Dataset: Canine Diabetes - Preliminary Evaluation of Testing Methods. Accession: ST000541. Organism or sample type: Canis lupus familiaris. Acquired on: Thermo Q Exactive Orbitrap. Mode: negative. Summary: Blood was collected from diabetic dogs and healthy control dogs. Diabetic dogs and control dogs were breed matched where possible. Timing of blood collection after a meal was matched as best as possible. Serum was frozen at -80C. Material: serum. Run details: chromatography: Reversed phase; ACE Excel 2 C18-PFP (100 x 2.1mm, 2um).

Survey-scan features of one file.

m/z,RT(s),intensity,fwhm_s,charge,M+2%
268.0437,594,1.9e5,3,1,-
207.0694,595,1.4e5,5,1,13
213.1132,596,5.7e5,2,1,-
343.2123,596,1.7e5,2,1,-
580.2555,596,8.9e4,3,1,-
146.9234,596,8.9e4,38,-,-
674.3213,596,7.9e4,7,1,14
209.0368,597,2.2e5,2,1,-
226.0270,597,1.3e5,2,-,-
277.0241,597,1.1e5,2,-,-
199.0076,597,9.2e4,2,-,-
305.0882,597,1.3e5,1,1,-
347.1245,597,5.7e5,2,1,-
336.6568,597,1.5e5,8,2,-
230.9452,597,9.5e4,2,-,-
170.8708,598,5.1e5,2,-,-
178.0509,598,2.9e5,2,-,-
572.2424,598,2.2e5,3,1,41
650.2576,598,1.7e5,3,1,16
241.1081,598,1.3e5,2,-,-
140.0430,598,4.3e5,3,-,-
172.8678,598,3.2e5,2,-,-
126.8811,598,2.8e5,2,-,-
128.8781,598,1.5e5,2,-,-
266.9221,598,8.5e4,2,-,-
644.2426,598,4.3e5,3,1,13
255.8220,598,2.3e5,2,-,-
257.8188,598,2.1e5,1,-,-
189.8580,598,1.8e5,2,-,-
79.9545,598,9.9e4,2,-,-
197.8078,599,4.2e5,1,-,-
195.8109,599,3.1e5,1,-,-
187.8608,599,2.8e5,2,-,-
199.8051,599,2.0e5,1,-,-
614.2068,599,1.2e5,2,-,-
513.0694,599,8.7e4,2,-,-
660.3419,599,1.1e5,2,1,-
93.0074,599,1.1e5,120,-,-
170.8332,599,1.8e5,3,-,-
224.0103,599,9.6e4,5,-,-
442.9591,599,2.9e5,1,1,30
440.9605,599,2.7e5,2,-,-
214.1446,599,2.2e5,2,-,-
172.8305,599,1.2e5,3,-,-
168.8361,599,1.1e5,3,-,-
409.9869,599,1.4e5,3,-,-
271.1544,599,1.3e5,2,-,-
686.1116,599,8.1e4,1,-,-
403.9964,600,8.7e4,2,-,-
193.0901,600,1.3e5,4,-,-
364.1636,600,8.4e4,2,-,-
222.1133,600,4.8e5,2,1,-
107.0495,600,3.5e5,2,1,-
651.1404,600,1.9e5,2,1,38
378.0946,600,1.7e5,2,-,-
206.3533,600,1.2e5,2,-,-
225.0225,600,1.2e5,6,-,-
879.3625,600,8.2e4,2,-,-
326.1248,600,3.9e5,2,-,-
645.1969,600,1.8e5,2,-,-
880.3172,600,1.2e5,1,1,-
426.0489,600,1.2e5,3,-,-
503.2412,600,1.1e5,1,-,-
107.0361,601,2.3e5,57,-,-
145.0518,601,1.7e5,54,-,-
130.0411,601,1.4e5,11,-,-
134.0361,601,1.3e5,28,-,-
148.0516,601,1.2e5,9,-,-
111.0199,601,1.1e5,37,-,-
886.3347,601,9.1e4,1,-,-
205.7357,601,8.6e4,2,-,-
126.0309,601,7.6e4,1,-,-
228.1602,601,2.8e5,2,1,-
122.0361,601,2.1e5,28,-,-
365.0960,601,1.3e5,2,-,-
213.1129,601,1.3e5,2,-,-
376.1067,601,1.2e5,2,-,-
478.0642,601,1.1e5,2,-,-
152.0465,601,1.0e5,6,-,-
108.0202,601,9.0e4,27,-,-
410.0764,601,5.9e5,3,1,-
338.0776,601,3.9e5,2,1,30
173.1182,601,4.5e5,3,1,-
416.0937,601,3.0e5,2,1,-
241.0174,602,8.9e4,4,-,-
498.2900,602,8.3e4,3,1,-
211.0974,602,1.3e5,2,1,-
92.0250,602,2.2e5,119,-,-
152.9785,602,7.6e4,30,-,-
232.1011,603,2.6e5,2,1,5
243.0329,603,1.1e5,4,-,-
260.1136,603,9.5e4,2,-,-
186.0408,603,7.9e4,2,-,-
89.0240,603,3.2e5,227,1,-
207.0694,603,1.0e5,4,1,-
347.2437,603,2.3e5,2,1,-
124.0516,604,9.7e4,56,-,-
405.1917,604,3.3e5,2,1,5
395.1628,604,2.5e5,2,1,35
253.0174,604,1.2e5,6,-,-
473.1790,604,8.9e4,2,1,-
178.0509,604,1.5e5,2,-,-
379.0831,605,8.3e4,5,1,-
415.1972,605,1.4e5,2,1,-
164.9272,606,4.6e5,51,-,-
96.9693,607,3.0e5,52,-,-
164.9569,607,8.6e4,51,-,-
304.9138,607,1.1e5,50,-,-
309.1013,607,1.0e5,5,1,-
178.9489,608,1.0e5,83,-,-
158.9785,608,1.7e5,83,-,-
485.1777,608,1.4e5,2,1,-
186.0407,608,7.5e4,2,-,-
180.9730,608,3.7e5,51,-,-
143.0351,608,1.3e5,4,-,-
232.9145,610,8.7e4,50,-,-
170.9442,611,7.6e4,50,-,-
310.9308,612,1.2e5,50,1,-
409.2230,613,1.3e5,2,1,-
498.2896,613,3.1e5,3,1,8
109.0406,614,2.9e5,51,-,-
136.0516,614,1.8e5,53,1,-
110.0359,614,1.4e5,60,-,-
120.0568,614,1.0e5,65,-,-
125.0356,614,9.0e4,48,-,-
140.0467,614,7.7e4,33,-,-
494.2582,614,2.1e5,3,1,-
347.2436,614,1.9e5,2,1,-
275.0231,614,5.4e5,5,1,-
146.9611,614,1.7e5,52,-,-
159.1026,614,2.2e5,4,1,-
166.9243,616,1.6e5,50,-,-
242.9433,616,5.1e5,51,-,-
138.0197,616,2.8e5,4,1,-
290.9968,617,4.2e5,5,1,4
213.1132,617,2.1e5,4,1,-
319.1298,617,1.5e5,2,1,-
98.0245,618,9.7e4,22,-,-
225.1131,620,4.9e5,2,1,-
186.0560,620,7.5e4,2,-,-
437.2155,620,2.4e5,2,1,4
405.2048,620,1.2e5,2,1,62
496.2740,620,1.1e5,4,1,-
449.2756,623,1.2e5,2,1,-
225.1131,624,9.2e4,2,1,-
448.3067,624,1.0e5,2,1,-
211.0975,625,1.5e5,2,1,-
427.1971,625,7.8e4,2,1,-
333.6517,625,7.5e4,12,-,-
215.1287,626,5.4e5,2,1,-
223.0975,626,4.9e5,2,1,-
248.1290,626,1.4e5,2,1,-
498.2895,627,2.9e5,5,1,-
107.0442,627,8.8e4,54,-,-
449.2757,628,6.0e5,2,1,4
439.2467,628,1.8e5,2,1,32
197.0216,628,9.9e4,33,-,-
429.2129,628,2.6e5,2,1,5
104.9537,628,1.8e5,50,-,-
205.0618,629,2.6e5,2,1,-
253.1080,629,1.6e5,2,1,-
227.1288,630,1.1e5,4,1,-
301.0719,631,9.2e4,2,1,-
329.2332,631,1.7e5,3,1,-
353.2332,631,1.2e5,2,1,-
287.1399,632,1.2e5,2,1,-
181.0870,632,4.2e5,3,1,-
310.1636,633,1.6e5,2,1,-
254.9791,633,8.0e4,5,-,-
173.1182,633,1.3e5,3,1,-
168.0302,633,6.5e5,8,1,-
449.2757,635,5.9e5,2,1,5
439.2467,635,2.0e5,2,1,35
334.6596,635,9.1e4,12,2,-
236.1291,635,8.6e4,2,1,-
227.1288,637,3.3e5,2,1,-
98.0244,637,8.4e4,12,-,-
169.0870,638,1.2e5,3,1,-
187.0975,638,7.5e4,3,-,-
566.2768,639,2.7e5,4,1,11
236.1291,639,1.2e5,2,1,-
501.2913,639,7.7e4,4,-,-
218.0457,640,9.4e4,2,1,-
403.1122,640,9.0e4,2,1,-
254.0934,640,2.9e5,2,1,-
119.9470,640,1.2e5,50,-,-
197.9631,641,8.8e4,49,-,-
115.0399,642,5.0e5,2,1,-
361.1266,642,1.9e5,2,1,-
177.0918,642,1.7e5,2,1,-
146.9660,642,1.1e5,49,-,-
373.1687,642,1.0e5,5,1,-
227.1288,644,1.5e5,2,1,-
209.0853,644,1.0e5,5,1,4
225.1495,645,1.2e5,3,1,-
437.2155,646,7.9e4,2,1,-
634.2640,647,8.6e4,4,1,-
674.3216,647,7.5e4,12,1,16
566.2767,648,5.8e5,4,1,9
215.0326,648,1.2e5,33,-,-
